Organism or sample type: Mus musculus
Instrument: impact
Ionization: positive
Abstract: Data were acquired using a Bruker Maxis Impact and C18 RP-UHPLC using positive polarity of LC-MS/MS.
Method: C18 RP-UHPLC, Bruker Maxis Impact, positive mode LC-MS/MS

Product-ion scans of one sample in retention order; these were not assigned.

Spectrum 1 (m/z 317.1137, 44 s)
[149.057,0.08] [171.089,0.07] [172.099,0.04] [243.077,0.05] [257.092,0.47] [258.094,0.12] [259.105,0.05] [317.113,1.00]

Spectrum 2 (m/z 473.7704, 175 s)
[129.102,0.24] [132.101,0.10] [136.075,1.00] [137.079,0.10] [147.043,0.10] [169.133,0.20] [181.097,0.24] [197.127,0.14] [240.133,0.13] [399.259,0.09]

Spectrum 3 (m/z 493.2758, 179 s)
[155.117,0.27] [214.191,0.07] [229.202,0.21] [251.070,0.24] [265.085,0.80] [266.089,0.15] [419.196,0.06] [450.238,0.06] [464.253,0.13] [493.279,1.00]

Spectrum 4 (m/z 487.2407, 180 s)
[129.101,0.10] [136.075,1.00] [137.078,0.10] [147.043,0.11] [181.096,0.15] [226.118,0.12] [240.133,0.07] [292.128,0.13] [390.164,0.11] [407.190,0.14]

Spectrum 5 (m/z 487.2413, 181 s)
[119.049,0.09] [129.102,0.15] [136.075,1.00] [137.078,0.11] [147.043,0.13] [181.096,0.14] [226.118,0.10] [292.128,0.11] [390.164,0.11] [407.189,0.10]

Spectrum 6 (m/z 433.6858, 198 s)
[119.048,0.07] [136.075,0.14] [147.043,1.00] [159.090,0.07] [188.069,0.16] [203.116,0.06] [204.100,0.72] [221.127,0.07] [275.174,0.24] [292.200,0.48]

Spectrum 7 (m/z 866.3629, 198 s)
[136.075,0.19] [205.096,0.09] [242.112,0.11] [285.154,0.10] [313.149,0.34] [517.237,1.00] [518.240,0.31] [662.274,0.17] [680.300,0.10] [866.363,0.14]

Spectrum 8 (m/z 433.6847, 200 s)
[119.049,0.09] [136.074,0.07] [147.043,1.00] [159.091,0.03] [188.068,0.06] [203.117,0.04] [204.101,0.69] [221.128,0.04] [275.174,0.20] [292.200,0.35]

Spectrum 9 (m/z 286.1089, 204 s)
[123.043,0.10] [135.079,0.34] [149.058,0.11] [151.057,0.09] [155.014,0.09] [163.074,1.00] [164.081,0.88] [165.085,0.09] [179.051,0.08] [197.061,0.49]

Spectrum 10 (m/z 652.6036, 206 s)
[129.100,0.40] [130.048,0.75] [147.075,1.00] [216.097,0.37] [216.132,0.23] [226.116,0.45] [354.210,0.34] [370.715,0.20] [530.290,0.33] [643.372,0.52]

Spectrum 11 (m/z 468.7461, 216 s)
[130.048,1.00] [163.074,0.32] [164.081,0.14] [197.061,0.77] [223.076,0.47] [240.103,0.36] [251.071,0.14] [306.113,0.17] [343.128,0.26] [397.138,0.18]

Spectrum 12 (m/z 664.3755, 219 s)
[86.096,0.45] [171.112,0.18] [199.179,1.00] [200.181,0.19] [227.173,0.48] [284.195,0.28] [300.152,0.40] [385.240,0.18] [413.236,0.33] [488.275,0.29]

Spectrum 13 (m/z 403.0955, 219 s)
[129.100,0.19] [150.053,0.16] [181.017,0.14] [182.025,0.74] [192.098,0.92] [205.108,0.75] [206.115,1.00] [207.119,0.29] [209.061,0.14] [238.088,0.29]

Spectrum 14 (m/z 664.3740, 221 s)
[120.079,0.10] [136.074,0.15] [199.105,0.28] [227.100,0.51] [243.131,0.19] [261.140,0.10] [283.140,0.18] [311.136,0.05] [358.193,1.00] [359.196,0.09]

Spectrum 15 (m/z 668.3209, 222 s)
[120.079,0.12] [136.074,0.21] [199.105,0.35] [227.100,0.56] [228.103,0.07] [243.130,0.21] [261.141,0.12] [283.141,0.19] [358.193,1.00] [359.196,0.21]

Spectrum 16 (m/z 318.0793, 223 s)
[123.043,0.22] [124.050,0.10] [135.078,0.32] [151.073,0.49] [155.014,0.13] [163.073,0.98] [164.081,1.00] [165.085,0.13] [166.096,0.44] [197.060,0.68]

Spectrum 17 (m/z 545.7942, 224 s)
[120.079,0.30] [143.115,0.33] [199.104,0.36] [204.132,0.36] [217.131,1.00] [227.099,0.94] [245.124,0.30] [326.166,0.57] [351.198,0.43] [374.165,0.21]

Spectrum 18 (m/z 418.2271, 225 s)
[84.043,0.10] [86.095,0.19] [129.100,0.07] [132.101,0.10] [136.074,1.00] [137.078,0.07] [193.094,0.07] [197.126,0.10] [243.131,0.13] [334.173,0.07]

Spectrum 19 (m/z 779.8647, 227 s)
[136.074,0.28] [157.095,0.16] [166.084,0.11] [185.089,0.25] [235.140,0.27] [253.114,0.19] [263.136,0.11] [350.166,1.00] [351.169,0.21] [497.263,0.12]

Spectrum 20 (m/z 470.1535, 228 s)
[182.025,1.00] [183.026,0.15] [192.099,0.42] [220.075,0.22] [222.090,0.12] [238.086,0.92] [239.089,0.18] [304.096,0.16] [323.102,0.30] [395.125,0.22]

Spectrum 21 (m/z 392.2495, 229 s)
[86.096,0.14] [103.052,0.03] [120.079,1.00] [121.083,0.10] [233.162,0.31] [234.164,0.04] [245.183,0.08] [261.157,0.04]

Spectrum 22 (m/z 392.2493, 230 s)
[86.096,0.15] [103.053,0.03] [120.079,1.00] [121.082,0.10] [233.162,0.18] [234.165,0.02] [245.182,0.05]

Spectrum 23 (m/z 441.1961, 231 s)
[117.032,0.08] [145.025,0.35] [146.029,0.03] [147.041,0.11] [149.055,0.04] [177.052,1.00] [178.054,0.17] [204.099,0.06] [248.126,0.04] [265.150,0.08]

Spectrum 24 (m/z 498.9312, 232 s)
[120.079,1.00] [129.100,0.31] [169.094,0.16] [186.121,0.16] [217.131,0.30] [219.146,0.45] [227.099,0.28] [245.124,0.14] [247.141,0.19] [326.165,0.15]

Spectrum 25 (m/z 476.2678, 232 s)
[120.079,1.00] [121.082,0.10] [129.099,0.07] [165.100,0.25] [175.117,0.07] [214.154,0.10] [240.092,0.07] [271.171,0.06] [287.148,0.11] [435.261,0.14]

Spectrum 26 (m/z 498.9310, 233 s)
[120.079,1.00] [129.100,0.31] [141.099,0.12] [169.095,0.13] [186.121,0.17] [199.104,0.13] [217.130,0.25] [219.146,0.34] [227.100,0.33] [247.140,0.18]

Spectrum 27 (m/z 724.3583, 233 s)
[86.096,0.25] [169.131,0.55] [197.126,0.52] [215.135,0.27] [233.146,1.00] [326.166,0.64] [327.169,0.22] [542.743,0.33] [543.246,0.20] [551.747,0.21]

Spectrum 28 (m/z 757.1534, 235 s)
[120.078,0.63] [129.098,0.29] [166.084,1.00] [173.125,0.68] [201.120,0.42] [226.115,0.45] [237.120,0.57] [354.208,0.41] [425.246,0.27] [730.399,0.27]

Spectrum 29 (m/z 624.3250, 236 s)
[393.963,0.02] [475.986,0.02] [477.982,0.04] [539.998,0.11] [558.008,0.04] [622.019,1.00]

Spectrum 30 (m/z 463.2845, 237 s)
[86.096,0.22] [120.079,1.00] [121.082,0.09] [132.100,0.04] [191.115,0.89] [192.118,0.11] [219.109,0.36] [220.113,0.07] [233.161,0.11] [245.182,0.21]

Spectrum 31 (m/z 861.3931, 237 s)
[136.073,0.19] [157.094,0.10] [185.089,0.22] [253.114,0.15] [299.134,0.38] [327.129,0.49] [328.132,0.11] [350.166,1.00] [351.169,0.20] [426.196,0.14]

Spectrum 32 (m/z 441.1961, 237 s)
[117.031,0.04] [145.026,0.33] [146.029,0.04] [149.057,0.04] [177.052,1.00] [178.055,0.11] [265.150,0.10]

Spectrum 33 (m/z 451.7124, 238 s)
[86.096,0.11] [120.079,0.43] [121.083,0.11] [132.100,0.12] [136.074,1.00] [199.104,0.10] [207.109,0.71] [235.103,0.31] [243.129,0.09] [283.140,0.13]

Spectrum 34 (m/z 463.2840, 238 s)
[86.096,0.24] [120.079,1.00] [121.082,0.11] [132.099,0.04] [191.114,0.73] [192.117,0.11] [219.110,0.29] [233.161,0.08] [234.165,0.03] [245.182,0.15]

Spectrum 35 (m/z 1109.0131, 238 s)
[183.146,0.17] [211.140,0.27] [212.099,0.43] [415.227,1.00] [416.230,0.21] [422.233,0.13] [950.942,0.45] [951.445,0.41] [951.945,0.24] [1109.013,0.77]

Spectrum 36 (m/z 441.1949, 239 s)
[117.032,0.05] [145.026,0.34] [146.028,0.04] [149.058,0.06] [177.052,1.00] [178.055,0.12] [248.124,0.03] [265.152,0.10] [438.269,0.02]

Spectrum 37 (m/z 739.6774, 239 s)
[86.096,0.13] [159.089,0.16] [183.146,0.33] [184.105,0.12] [188.067,1.00] [189.071,0.13] [205.093,0.37] [211.140,0.18] [212.099,0.53] [415.229,0.21]

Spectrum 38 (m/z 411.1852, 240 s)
[117.031,0.06] [119.047,0.05] [145.026,0.40] [146.029,0.04] [147.041,0.49] [148.044,0.04] [177.051,1.00] [178.056,0.09] [235.140,0.06] [265.150,0.05]

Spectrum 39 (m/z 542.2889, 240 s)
[120.079,1.00] [129.100,0.29] [169.094,0.13] [199.104,0.22] [217.130,0.34] [219.145,0.47] [227.099,0.36] [234.141,0.15] [245.123,0.15] [247.140,0.20]

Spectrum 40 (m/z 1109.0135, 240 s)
[126.053,0.17] [186.073,0.26] [204.083,0.51] [212.100,0.13] [274.087,1.00] [292.098,0.41] [415.227,0.26] [495.173,0.18] [860.445,0.13] [1109.011,0.14]

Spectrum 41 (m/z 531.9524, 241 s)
[120.079,1.00] [129.100,0.30] [141.100,0.16] [169.095,0.21] [186.120,0.15] [199.104,0.16] [217.130,0.29] [219.145,0.53] [227.099,0.33] [247.139,0.20]

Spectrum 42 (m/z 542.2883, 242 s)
[120.079,1.00] [121.081,0.12] [129.101,0.21] [148.001,0.13] [199.104,0.18] [217.130,0.37] [219.146,0.46] [227.099,0.28] [234.142,0.18] [247.139,0.13]

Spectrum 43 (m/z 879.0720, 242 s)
[177.052,1.00] [186.073,0.15] [204.084,0.17] [247.140,0.21] [265.151,0.68] [274.089,0.30] [441.196,0.66] [442.199,0.16] [496.258,0.16] [619.321,0.16]

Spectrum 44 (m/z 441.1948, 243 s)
[117.031,0.04] [145.026,0.37] [146.029,0.04] [149.056,0.04] [177.051,1.00] [178.055,0.12] [248.123,0.03] [265.150,0.08]

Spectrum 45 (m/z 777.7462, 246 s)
[86.096,0.25] [131.116,0.28] [136.073,0.37] [225.119,0.19] [242.145,1.00] [277.150,0.21] [292.123,0.21] [405.208,0.48] [464.744,0.17] [530.328,0.20]

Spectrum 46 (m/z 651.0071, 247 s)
[120.078,1.00] [141.099,0.18] [169.094,0.22] [199.103,0.20] [217.129,0.35] [219.145,0.95] [227.098,0.36] [245.124,0.19] [247.139,0.42] [326.165,0.19]

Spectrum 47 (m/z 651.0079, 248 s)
[120.079,1.00] [129.101,0.16] [169.094,0.22] [199.104,0.14] [217.130,0.31] [219.146,0.82] [220.147,0.13] [227.099,0.35] [247.139,0.42] [326.166,0.19]

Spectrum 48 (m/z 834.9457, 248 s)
[136.073,0.72] [169.130,0.24] [181.094,0.51] [197.126,0.24] [229.151,0.64] [292.124,1.00] [421.165,0.59] [624.866,0.32] [625.368,0.25] [834.946,0.62]

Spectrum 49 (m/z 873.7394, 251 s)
[183.147,0.81] [188.068,0.89] [205.094,0.54] [211.141,0.42] [212.100,0.34] [415.228,1.00] [416.231,0.30] [605.245,0.30] [718.327,0.58] [719.335,0.21]

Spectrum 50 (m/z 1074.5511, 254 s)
[173.090,0.30] [203.082,0.33] [233.146,1.00] [304.181,0.35] [769.411,0.36] [798.425,0.39] [860.108,0.42] [860.443,0.61] [860.776,0.50] [861.113,0.32]

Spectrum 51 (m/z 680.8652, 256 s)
[110.070,0.11] [159.090,0.06] [183.147,0.10] [189.084,0.11] [211.140,0.10] [217.077,0.12] [229.151,1.00] [230.154,0.11] [251.148,0.06] [672.317,0.06]

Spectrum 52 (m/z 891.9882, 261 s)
[136.074,0.64] [169.131,0.25] [181.095,0.45] [197.125,0.20] [292.124,1.00] [342.234,0.41] [421.165,0.68] [681.409,0.32] [681.909,0.24] [891.988,0.76]

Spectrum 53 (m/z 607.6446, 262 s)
[91.054,0.09] [136.074,1.00] [137.077,0.12] [147.041,0.13] [169.133,0.11] [181.093,0.26] [292.126,0.15] [545.802,0.06] [602.300,0.07] [607.652,0.08]

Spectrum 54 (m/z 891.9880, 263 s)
[136.073,0.68] [169.131,0.26] [181.094,0.35] [211.141,0.18] [292.124,1.00] [342.234,0.38] [421.167,0.57] [681.409,0.30] [681.909,0.19] [891.987,0.59]

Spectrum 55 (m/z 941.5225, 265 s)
[136.073,0.30] [181.095,0.20] [292.125,0.63] [421.166,0.52] [441.301,0.23] [730.366,0.19] [730.941,0.19] [731.442,0.15] [825.942,0.16] [941.522,1.00]

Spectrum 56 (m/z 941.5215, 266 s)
[136.073,0.41] [181.094,0.25] [292.125,0.75] [421.165,0.60] [441.301,0.25] [730.365,0.19] [730.941,0.20] [731.443,0.16] [825.940,0.17] [941.522,1.00]

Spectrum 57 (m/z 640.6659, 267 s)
[136.074,1.00] [137.075,0.10] [147.041,0.09] [169.131,0.13] [181.094,0.31] [182.098,0.06] [264.130,0.06] [275.098,0.06] [292.124,0.24] [620.835,0.05]

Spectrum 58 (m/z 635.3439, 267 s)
[86.095,0.06] [136.074,1.00] [137.076,0.09] [147.041,0.08] [169.131,0.15] [181.095,0.37] [187.141,0.11] [231.165,0.09] [275.098,0.11] [292.123,0.21]

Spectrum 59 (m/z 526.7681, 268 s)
[120.079,1.00] [166.084,0.38] [169.094,0.16] [199.104,0.25] [217.130,0.49] [219.146,0.41] [227.099,0.61] [245.124,0.41] [247.140,0.30] [471.216,0.17]

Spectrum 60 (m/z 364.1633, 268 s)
[103.053,0.18] [120.079,1.00] [121.082,0.12] [222.100,0.05] [262.119,0.07] [285.124,0.05] [319.089,0.05] [326.139,0.40] [335.143,0.04] [340.133,0.07]
